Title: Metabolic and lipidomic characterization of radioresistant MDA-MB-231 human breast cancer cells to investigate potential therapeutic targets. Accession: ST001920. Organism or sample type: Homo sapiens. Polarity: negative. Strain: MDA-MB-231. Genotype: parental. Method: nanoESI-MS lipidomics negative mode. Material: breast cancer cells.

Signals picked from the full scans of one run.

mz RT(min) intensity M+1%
539.4 1.84 4.7e3 -
611.6 1.84 4.4e3 -
806.6 1.84 2.9e3 -
831.5 1.84 2.5e3 -
1068.0 1.84 2.5e3 -
861.6 1.84 4.3e3 -
806.5 1.84 3.5e3 -
834.6 1.84 3.4e3 -
639.8 1.84 2.8e3 -
608.3 1.85 6.1e3 -
807.0 1.85 4.1e3 -
606.6 1.85 4.1e3 -
616.9 1.85 3.8e3 -
718.6 1.85 3.4e3 -
549.9 1.85 3.1e3 -
591.4 1.85 3.0e3 -
774.6 1.85 2.9e3 -
579.8 1.85 2.3e3 -
807.5 1.85 5.4e3 -
818.4 1.85 4.2e3 -
809.0 1.85 3.8e3 -
511.9 1.85 2.9e3 -
634.0 1.85 2.8e3 -
631.8 1.85 2.7e3 -
1038.3 1.85 2.5e3 -
609.0 1.85 6.3e3 -
746.8 1.85 2.3e3 -
613.0 1.85 4.6e3 -
552.0 1.85 3.1e3 -
832.5 1.85 2.9e3 -
766.5 1.85 2.4e3 56
623.4 1.85 2.3e3 -
812.2 1.85 2.3e3 -
820.5 1.85 2.3e3 -
511.1 1.85 5.9e3 -
568.1 1.85 5.5e3 -
588.6 1.85 3.3e3 -
812.4 1.85 2.6e3 -
523.1 1.85 2.6e3 -
1065.2 1.85 2.3e3 -
589.7 1.86 3.3e3 -
718.9 1.86 2.5e3 -
841.6 1.86 2.4e3 -
559.5 1.86 5.1e3 -
864.7 1.86 3.7e3 -
889.6 1.86 3.3e3 -
567.6 1.86 3.3e3 58
805.9 1.86 2.6e3 -
597.5 1.86 2.6e3 -
1064.7 1.86 2.5e3 -
622.5 1.86 2.3e3 -
648.1 1.86 2.3e3 -
510.6 1.86 4.2e3 -
592.0 1.86 3.9e3 -
599.8 1.86 3.1e3 -
909.6 1.86 2.4e3 -
610.2 1.86 5.2e3 -
596.1 1.86 5.0e3 -
508.7 1.86 4.4e3 -
558.7 1.86 6.2e3 -
538.7 1.86 4.5e3 -
746.5 1.86 2.8e3 -
748.6 1.87 4.5e3 -
718.6 1.87 3.8e3 -
550.2 1.87 3.5e3 -
818.1 1.87 2.7e3 -
610.3 1.87 6.0e3 -
835.6 1.87 5.3e3 -
618.0 1.87 3.1e3 -
512.4 1.87 2.7e3 -
722.6 1.87 2.6e3 -
567.2 1.87 4.7e3 -
1065.8 1.87 3.6e3 73
510.3 1.87 3.3e3 -
762.6 1.87 3.1e3 -
831.9 1.87 3.0e3 -
1041.8 1.87 2.7e3 -
804.4 1.87 2.6e3 -
869.6 1.87 2.6e3 -
834.4 1.87 3.8e3 -
776.6 1.87 3.2e3 -
626.2 1.87 2.7e3 -
569.2 1.87 2.4e3 -
575.7 1.87 2.3e3 -
818.5 1.88 3.6e3 -
806.4 1.88 3.3e3 82
805.2 1.88 3.1e3 -
833.9 1.88 2.9e3 -
1068.5 1.88 2.7e3 75
606.9 1.88 5.2e3 -
805.5 1.88 3.4e3 -
579.3 1.88 3.1e3 -
1061.8 1.88 2.6e3 -
1040.1 1.88 2.5e3 -
605.8 1.88 2.4e3 -
807.8 1.88 5.5e3 -
612.1 1.88 5.1e3 -
758.1 1.88 4.8e3 -
616.4 1.88 4.5e3 -
551.1 1.88 3.4e3 -
597.3 1.88 3.1e3 -
836.8 1.88 3.0e3 -
791.4 1.88 2.5e3 -
834.0 1.88 2.5e3 -
508.8 1.88 5.4e3 -
642.0 1.88 2.4e3 -
483.1 1.88 2.4e3 -
626.0 1.88 2.3e3 -
863.7 1.88 5.9e3 -
612.4 1.88 5.2e3 -
617.4 1.88 3.0e3 -
831.5 1.88 2.8e3 -
633.3 1.88 2.7e3 -
588.0 1.89 5.1e3 -
836.6 1.89 4.1e3 -
592.8 1.89 2.5e3 -
593.2 1.89 3.4e3 -
581.7 1.89 2.7e3 -
759.7 1.89 4.3e3 -
775.7 1.89 3.1e3 -
619.1 1.89 2.7e3 -
511.3 1.89 4.4e3 -
1068.5 1.89 3.2e3 -
883.6 1.89 2.6e3 66
1012.7 1.89 2.3e3 -
587.9 1.90 5.7e3 -
626.3 1.90 2.9e3 -
837.6 1.90 2.9e3 -
863.6 1.90 5.9e3 -
774.6 1.90 3.4e3 -
632.8 1.90 3.1e3 -
599.9 1.90 2.8e3 -
609.7 1.90 4.2e3 -
758.0 1.90 3.4e3 -
622.1 1.90 2.5e3 -
835.6 1.90 5.9e3 -
509.5 1.90 4.8e3 -
614.1 1.90 3.4e3 -
749.6 1.90 2.6e3 -
1014.5 1.90 2.4e3 49
808.0 1.91 5.5e3 -
607.1 1.91 4.4e3 -
640.0 1.91 3.0e3 -
844.3 1.91 2.6e3 -
836.1 1.91 2.6e3 -
837.8 1.91 2.4e3 -
590.2 1.91 3.9e3 -
508.8 1.91 4.8e3 -
577.8 1.91 4.6e3 -
790.5 1.91 4.3e3 -
533.1 1.91 3.5e3 -
551.5 1.91 3.2e3 -
838.6 1.91 3.2e3 -
887.8 1.91 5.5e3 -
861.8 1.91 3.2e3 -
719.6 1.91 3.2e3 -
807.1 1.91 3.0e3 -
643.0 1.91 2.3e3 -
568.2 1.92 6.0e3 44
748.6 1.92 5.3e3 -
722.6 1.92 2.5e3 -
608.4 1.92 5.7e3 -
566.8 1.92 5.2e3 -
836.5 1.92 4.0e3 -
889.6 1.92 3.7e3 -
597.4 1.92 2.9e3 -
614.1 1.92 2.6e3 -
816.6 1.92 2.4e3 67
818.4 1.92 3.9e3 79
809.5 1.92 3.3e3 -
597.9 1.92 2.4e3 -
607.6 1.92 2.9e3 -
792.4 1.92 2.7e3 -
550.7 1.92 2.6e3 -
607.1 1.92 5.1e3 -
510.6 1.93 4.7e3 -
591.5 1.93 3.2e3 -
837.1 1.93 2.4e3 -
588.0 1.93 4.9e3 -
888.7 1.93 4.0e3 -
1012.2 1.93 2.3e3 64
593.3 1.93 3.1e3 -
833.6 1.93 2.9e3 -
746.6 1.93 2.8e3 -
549.1 1.93 2.8e3 -
592.4 1.93 3.6e3 -
550.1 1.94 3.2e3 -
1013.4 1.94 2.6e3 -
1039.3 1.94 2.4e3 -
776.6 1.94 3.6e3 45
618.0 1.94 2.9e3 -
583.3 1.94 6.3e3 -
616.0 1.94 5.5e3 -
809.7 1.94 3.6e3 -
889.7 1.94 3.5e3 -
588.5 1.94 3.1e3 -
816.4 1.94 2.6e3 -
836.2 1.94 2.4e3 -
838.5 1.94 2.4e3 -
559.2 1.94 6.4e3 -
640.3 1.94 3.3e3 -
1086.9 1.94 2.4e3 -
859.7 1.94 2.3e3 -
818.7 1.95 3.5e3 -
745.6 1.95 2.7e3 -
556.8 1.95 4.4e3 -
819.5 1.95 3.1e3 -
540.5 1.95 2.4e3 -
834.8 1.95 2.7e3 -
722.5 1.95 2.4e3 -
511.3 1.95 5.5e3 -
558.4 1.95 4.1e3 -
550.2 1.95 3.9e3 -
810.6 1.95 2.8e3 68
634.9 1.95 2.4e3 -
809.0 1.95 4.1e3 -
790.4 1.95 3.7e3 -
1014.6 1.95 2.4e3 -
1069.0 1.95 2.3e3 -
538.1 1.96 6.5e3 -
761.6 1.96 5.6e3 -
640.2 1.96 2.8e3 -
510.0 1.96 3.0e3 -
615.7 1.96 3.5e3 -
834.4 1.97 3.0e3 -
833.9 1.97 2.9e3 -
783.6 1.97 2.7e3 -
623.9 1.97 2.5e3 -
648.1 1.97 2.3e3 -
810.7 1.97 2.6e3 -
577.8 1.97 4.5e3 -
512.3 1.97 2.9e3 -
863.7 1.97 5.8e3 -
593.7 1.97 5.1e3 -
883.8 1.97 2.3e3 -
579.0 1.98 2.4e3 -
718.7 1.98 4.1e3 -
597.4 1.98 2.5e3 -
595.5 1.98 4.7e3 -
580.9 1.98 3.0e3 -
